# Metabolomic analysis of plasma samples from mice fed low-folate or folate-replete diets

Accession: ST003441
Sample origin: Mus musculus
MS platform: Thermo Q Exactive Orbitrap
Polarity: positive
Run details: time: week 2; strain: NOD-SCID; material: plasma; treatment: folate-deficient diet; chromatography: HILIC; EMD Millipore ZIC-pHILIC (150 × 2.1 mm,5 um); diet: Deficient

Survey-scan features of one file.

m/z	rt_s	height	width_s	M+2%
164.092	384	2.1e6	13	-
155.069	384	1.4e6	15	-
144.081	385	6.1e6	15	2
409.187	385	2.1e6	15	-
141.066	387	7.4e6	14	14
118.065	387	4.4e6	11	-
117.091	388	3.9e6	55	-
109.063	388	3.9e6	11	-
144.982	391	4.6e6	13	-
135.102	396	5.9e7	45	-
73.065	396	5.8e6	22	-
112.051	397	4.2e6	6	-
144.982	399	5.2e6	67	-
231.170	399	1.7e6	21	-
146.980	401	2.2e6	78	-
138.055	402	1.9e6	14	-
487.178	402	1.8e6	11	-
189.087	402	1.6e6	15	-
112.051	403	6.5e6	4	-
112.051	404	6.3e6	11	-
244.093	404	3.3e6	14	-
171.113	407	3.9e6	199	-
121.040	407	2.3e6	6	-
616.175	408	6.1e6	60	-
124.087	408	2.3e6	8	-
305.134	408	1.8e6	15	-
204.134	409	1.3e6	15	-
73.065	411	4.8e6	6	-
124.087	411	2.2e6	8	-
139.050	412	1.1e8	14	-
121.040	412	3.7e6	7	-
136.105	414	3.3e6	8	-
132.102	414	1.9e6	11	-
617.179	415	2.4e6	62	-
148.097	416	3.3e6	7	-
267.059	417	1.5e6	14	-
104.071	419	1.1e7	12	-
73.065	419	4.8e6	14	-
157.061	422	6.8e6	13	-
146.980	422	2.2e6	6	-
870.846	422	1.5e6	28	-
870.560	423	1.6e6	24	-
72.081	424	1.3e7	5	-
870.703	425	1.4e6	22	-
130.086	427	1.3e7	15	-
73.065	427	5.5e6	5	-
146.980	427	2.0e6	11	-
295.129	428	1.7e6	17	-
261.144	429	4.1e6	18	-
240.109	429	1.8e6	15	-
73.065	430	5.4e6	8	-
124.087	430	4.9e6	22	-
733.255	431	1.9e6	19	-
118.086	432	1.2e8	13	-
72.081	432	3.5e7	11	-
170.092	432	2.2e7	14	-
119.090	432	6.9e6	14	-
77.091	432	5.2e6	14	-
872.992	432	1.8e6	28	-
124.100	434	1.1e7	14	-
89.060	436	6.9e6	37	-
116.071	436	2.4e6	4	-
927.351	437	2.2e6	24	-
873.135	437	1.9e6	32	-
146.980	438	1.7e6	73	-
927.574	438	1.4e6	22	-
117.074	439	1.7e6	4	-
893.004	441	1.4e6	14	-
893.147	441	1.4e6	19	-
70.065	441	1.4e6	4	-
135.102	442	5.2e7	74	-
73.065	442	5.1e6	11	-
152.057	442	3.2e6	13	-
284.099	442	1.9e6	14	-
873.278	442	1.8e6	27	-
927.240	443	1.8e6	22	-
927.462	444	1.4e6	28	-
72.081	447	3.3e6	8	-
731.239	448	2.4e6	13	-
116.071	449	2.9e8	13	-
122.084	449	5.8e7	13	-
117.074	449	1.6e7	13	-
75.076	449	4.8e6	13	-
121.081	449	2.2e6	13	-
70.065	450	7.4e6	14	-
116.074	451	2.0e6	13	17
160.097	451	1.3e6	14	-
158.154	452	7.7e6	11	-
89.060	452	6.4e6	11	-
165.055	454	4.3e6	4	-
147.044	455	2.6e6	5	-
969.140	455	1.8e6	9	-
189.123	457	4.0e6	12	-
119.049	458	5.3e6	5	-
127.076	460	1.5e6	6	-
182.081	462	7.7e7	14	1
147.044	462	7.1e6	11	-
970.809	462	2.4e6	31	-
136.076	463	3.6e7	14	-
165.055	463	3.0e7	14	-
